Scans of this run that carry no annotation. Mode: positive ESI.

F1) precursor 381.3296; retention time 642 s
strong (>30%): 381.3299
medium (5-30%): 129.0479 145.0428 363.3193
weak (<5%): 95.0158 113.0164 131.0271 147.0219 184.8891 310.1077 345.2740 347.2885 365.2983

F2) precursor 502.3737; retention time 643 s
strong (>30%): 89.0598 121.0649 133.0860 165.0910 291.2315 359.2068 485.3482
medium (5-30%): 85.1014 147.0806 149.0960 177.1123 209.1177 247.2059 447.3477

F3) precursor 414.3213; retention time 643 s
strong (>30%): 89.0598 121.0648 165.0911 271.1538
medium (5-30%): 85.1013 93.0699 133.0860 147.0804 177.1123 209.1169 291.2321 346.2415 397.2950
weak (<5%): 247.2054

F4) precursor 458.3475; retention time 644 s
strong (>30%): 85.1014 89.0599 121.0649 133.0860 165.0911 291.2318 315.1803 441.3206
medium (5-30%): 147.0806 149.0964 177.1127 209.1174 247.2053 253.8771

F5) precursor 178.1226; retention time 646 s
strong (>30%): 119.0493 178.1226
medium (5-30%): 91.0543
weak (<5%): 88.0216 137.1071

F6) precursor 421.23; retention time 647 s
strong (>30%): 80.9481 90.9767 216.9229 321.1434 421.2334
medium (5-30%): 146.9817 158.9643 221.0553 226.9517 284.8137
weak (<5%): 77.0201 88.0865 203.0444 380.7379

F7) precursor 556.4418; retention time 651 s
strong (>30%): 89.0598 133.0859
medium (5-30%): 85.1013 87.0442 117.0911 177.1123 257.2472 371.2277 539.4151
weak (<5%): 97.1013 216.9228 226.9521 301.2725 447.3464

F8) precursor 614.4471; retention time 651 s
strong (>30%): 89.0597 133.0859
medium (5-30%): 85.1013 87.0441 117.0909 177.1122 205.1075 221.1383 243.2317 415.2529 447.3447 614.4487
weak (<5%): 99.1168 597.4521

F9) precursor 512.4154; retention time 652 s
strong (>30%): 89.0597 133.0859
medium (5-30%): 85.1013 177.1121 257.2472 327.2010 495.3886
weak (<5%): 87.0441 97.1012 99.1169 117.0909 221.1386 301.2728 447.3464

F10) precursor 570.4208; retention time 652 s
strong (>30%): 89.0597 133.0858
medium (5-30%): 85.1013 87.0441 117.0910 177.1123 205.1069 371.2274 447.3470 570.4202
weak (<5%): 97.1012 99.1169 243.2320 553.4280

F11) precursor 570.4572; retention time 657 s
strong (>30%): 89.0598 133.0859
medium (5-30%): 85.1013 117.0908 177.1121 371.2276 553.4307
weak (<5%): 87.0442 183.2104 221.1385 283.1751 447.3462

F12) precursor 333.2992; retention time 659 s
strong (>30%): 89.0598 151.0965
medium (5-30%): 85.1013 133.0858
weak (<5%): 107.0703

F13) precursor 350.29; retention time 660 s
strong (>30%): 89.0597 151.0965
medium (5-30%): 85.1013 133.0858 179.0915 333.2990
weak (<5%): 99.1169 107.0703 305.2681

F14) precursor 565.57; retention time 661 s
strong (>30%): 282.2787 309.3257 310.3097
medium (5-30%): 281.2946 299.3047 327.3368 565.5676

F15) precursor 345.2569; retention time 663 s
strong (>30%): 156.1384
medium (5-30%): 100.0757

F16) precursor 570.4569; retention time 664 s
strong (>30%): 89.0597 133.0858
medium (5-30%): 85.1013 87.0443 117.0909 177.1121 271.2624 371.2286 553.4303
weak (<5%): 97.1009 111.1168 221.1388 315.2881 447.3470

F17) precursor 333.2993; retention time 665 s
strong (>30%): 89.0597 151.0965
medium (5-30%): 85.1014 133.0862
weak (<5%): 91.0544 107.0700

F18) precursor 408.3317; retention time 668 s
strong (>30%): 89.0597 133.0858 195.1226 363.3105
medium (5-30%): 85.1013 107.0703 151.0966 177.1121 223.1181
weak (<5%): 97.1012 99.1166 205.1076 257.2461 391.3053

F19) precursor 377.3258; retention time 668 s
strong (>30%): 89.0597 133.0859
medium (5-30%): 85.1013 151.0970 156.1383 195.1224
weak (<5%): 107.0702 177.1120 252.2766

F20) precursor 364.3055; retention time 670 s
strong (>30%): 89.0598 151.0966
medium (5-30%): 85.1013 90.9765 107.0701 133.0860 161.0808 179.0912 319.2834 347.2783
weak (<5%): 97.1015 117.0549 257.2484 323.2408

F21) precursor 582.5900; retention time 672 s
strong (>30%): 281.2946 282.2785
medium (5-30%): 299.3050 537.5346

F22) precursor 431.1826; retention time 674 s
strong (>30%): 90.9767 158.9642 226.9517 431.1833
medium (5-30%): 156.1386 210.0923 243.0724 367.2379
weak (<5%): 100.0757 244.0805

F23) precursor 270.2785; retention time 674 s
strong (>30%): 158.1540 270.2788
weak (<5%): 90.9763 112.0452 184.8878

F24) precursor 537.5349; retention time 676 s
strong (>30%): 282.2787
medium (5-30%): 281.2947 299.3051 537.5356

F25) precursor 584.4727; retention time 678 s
strong (>30%): 89.0598 133.0859
medium (5-30%): 85.1013 87.0439 90.9767 97.1012 107.9668 158.9641 177.1119 226.9503 567.4464
weak (<5%): 117.0911 339.1571 371.2301

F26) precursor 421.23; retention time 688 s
strong (>30%): 421.2329
medium (5-30%): 80.9479 90.9766 146.9818 158.9639 216.9228 221.0545 226.9514 284.8145 321.1436
weak (<5%): 91.9274 107.9668 203.0438 341.2664

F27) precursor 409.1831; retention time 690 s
strong (>30%): 116.0528 172.1154
medium (5-30%): 204.0876
weak (<5%): 89.0420 128.1433

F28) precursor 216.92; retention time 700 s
strong (>30%): 80.9480
medium (5-30%): 90.9767 107.9668

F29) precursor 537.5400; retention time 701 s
strong (>30%): 282.2787
medium (5-30%): 281.2948 299.3049 537.5363
weak (<5%): 90.9765 129.9872

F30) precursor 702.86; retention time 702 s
strong (>30%): 90.9767 158.9642 226.9516
medium (5-30%): 362.9262
weak (<5%): 294.9370 430.9128

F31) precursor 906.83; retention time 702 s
strong (>30%): 226.9516 906.8374
medium (5-30%): 90.9766 91.0575 158.9641 225.0437 239.0955 299.0619 355.0710 359.0289 362.9264 429.0898 430.9162 569.5015

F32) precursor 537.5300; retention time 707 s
strong (>30%): 282.2787
medium (5-30%): 281.2947 299.0611 299.3051 300.0615
weak (<5%): 129.9873 167.0548 265.9610

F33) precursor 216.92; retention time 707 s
strong (>30%): 80.9480
medium (5-30%): 90.9767 107.9668

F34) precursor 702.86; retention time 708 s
strong (>30%): 90.9767 158.9642 226.9516
medium (5-30%): 294.9385 362.9271
weak (<5%): 430.9134

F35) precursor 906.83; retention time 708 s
strong (>30%): 226.9515 569.5027 906.8369
medium (5-30%): 90.9767 91.0577 158.9640 239.0957 299.0611 355.0720 359.0295 362.9268 430.9147
weak (<5%): 167.0563 429.0882

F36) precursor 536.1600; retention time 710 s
strong (>30%): 167.0557 299.0611
medium (5-30%): 91.0574 149.0450 239.0953 281.0490 283.0297 344.9755 359.0275 415.0373 495.3007
weak (<5%): 225.0425 299.0270 503.1037

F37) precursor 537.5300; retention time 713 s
strong (>30%): 281.2946 282.2787
medium (5-30%): 299.3049 537.5355
weak (<5%): 90.9766 129.9874 265.9619 457.3507

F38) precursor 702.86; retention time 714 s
strong (>30%): 90.9766 158.9642 226.9517
medium (5-30%): 362.9263 430.9125
weak (<5%): 294.9383

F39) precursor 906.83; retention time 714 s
strong (>30%): 226.9516 569.5010 906.8369
medium (5-30%): 90.9768 91.0575 158.9643 167.0557 239.0945 299.0619 355.0712 359.0284 362.9261 429.0890 430.9138

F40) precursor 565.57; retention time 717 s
strong (>30%): 282.2787 310.3098
medium (5-30%): 281.2943 299.3061 309.3253 327.3365 329.2423 565.5663
weak (<5%): 90.9767

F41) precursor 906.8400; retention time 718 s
strong (>30%): 569.5009 906.8370
medium (5-30%): 91.0574 158.9640 226.9513 239.0964 299.0617 355.0724 359.0303 362.9275
weak (<5%): 90.9769 167.0556 225.0426 429.0926

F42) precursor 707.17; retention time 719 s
strong (>30%): 707.1691
medium (5-30%): 90.9769 162.9980 226.9508 230.9854 298.9721
weak (<5%): 91.0573 121.0002 128.1429 262.8034

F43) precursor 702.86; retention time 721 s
strong (>30%): 90.9767 158.9642 226.9516
medium (5-30%): 362.9267
weak (<5%): 294.9381 430.9116

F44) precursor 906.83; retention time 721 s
strong (>30%): 158.9643 226.9516 569.5021 906.8366
medium (5-30%): 90.9767 91.0575 167.0559 239.0956 285.0102 299.0616 359.0298 362.9264 429.0890 430.9132

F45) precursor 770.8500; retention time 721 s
strong (>30%): 90.9766 158.9642 226.9516
medium (5-30%): 294.9388 362.9266 430.9140

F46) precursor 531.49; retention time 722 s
strong (>30%): 531.4862
medium (5-30%): 90.9766 158.9642 226.9520
weak (<5%): 89.9844 91.9800 146.9093 194.8031 227.9538 284.2649 319.0149 358.4141 463.1840

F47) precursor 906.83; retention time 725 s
strong (>30%): 158.9641 226.9515 569.5012 906.8369
medium (5-30%): 90.9765 91.0574 167.0556 239.0956 299.0617 355.0694 359.0274 362.9278 429.0889 430.9135

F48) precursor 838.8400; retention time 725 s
strong (>30%): 158.9641 226.9515
medium (5-30%): 90.9766 294.9380 362.9263 430.9130
weak (<5%): 87.0442

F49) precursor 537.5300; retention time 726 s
strong (>30%): 281.2945 282.2785
medium (5-30%): 299.3049 537.5342
weak (<5%): 90.9768 129.9875 265.9622

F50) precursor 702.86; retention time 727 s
strong (>30%): 90.9766 158.9641 226.9516
medium (5-30%): 294.9384 362.9264 430.9137

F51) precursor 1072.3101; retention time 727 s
strong (>30%): 91.0574 285.0089 299.0611 355.0700 359.0283
medium (5-30%): 149.0450 167.0552 223.0628 225.0431 239.0949 268.9783 281.0495 371.1017 429.0896

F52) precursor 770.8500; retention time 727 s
strong (>30%): 90.9766 158.9641 226.9516
medium (5-30%): 294.9388 362.9262 430.9143

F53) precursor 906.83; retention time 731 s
strong (>30%): 158.9641 226.9515 362.9263 569.5032 906.8353
medium (5-30%): 90.9767 91.0575 167.0556 239.0946 285.0110 299.0617 355.0713 359.0288 430.9146

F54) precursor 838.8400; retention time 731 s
strong (>30%): 158.9642 226.9515
medium (5-30%): 90.9766 362.9265 430.9134
weak (<5%): 294.9386

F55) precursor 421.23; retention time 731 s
strong (>30%): 80.9480 90.9767 158.9640 216.9229 421.2327
medium (5-30%): 146.9816 203.0445 221.0551 226.9514 321.1433
weak (<5%): 148.9816 211.8779 252.1559 300.7856

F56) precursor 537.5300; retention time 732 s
strong (>30%): 282.2786
medium (5-30%): 129.9877 265.9621 281.2945 299.3052 537.5355
weak (<5%): 90.9768 158.9641

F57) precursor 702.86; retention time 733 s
strong (>30%): 90.9766 158.9641 226.9515
medium (5-30%): 362.9262 430.9140
weak (<5%): 294.9393

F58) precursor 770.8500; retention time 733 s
strong (>30%): 90.9767 158.9642 226.9516
medium (5-30%): 362.9263 430.9131
weak (<5%): 294.9384

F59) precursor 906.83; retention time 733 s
strong (>30%): 158.9640 226.9514 569.5021 906.8350
medium (5-30%): 90.9766 91.0576 239.0949 285.0103 299.0596 355.0706 359.0276 362.9260 429.0901 430.9139

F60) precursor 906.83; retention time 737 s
strong (>30%): 158.9641 226.9516 906.8360
medium (5-30%): 90.9766 91.0575 225.0433 239.0954 299.0616 355.0700 359.0287 362.9263 429.0897 430.9144 569.5020

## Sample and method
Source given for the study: environmental samples
Instrument: Q Exactive
Setting: coral reef
Extract: PPL solid phase extraction
Material: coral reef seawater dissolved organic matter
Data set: Coral Reef DOM - HRAMP
Tags: Coral reef, DOM, Dissolved Organic Matter, Environmental Metabolomics
Repository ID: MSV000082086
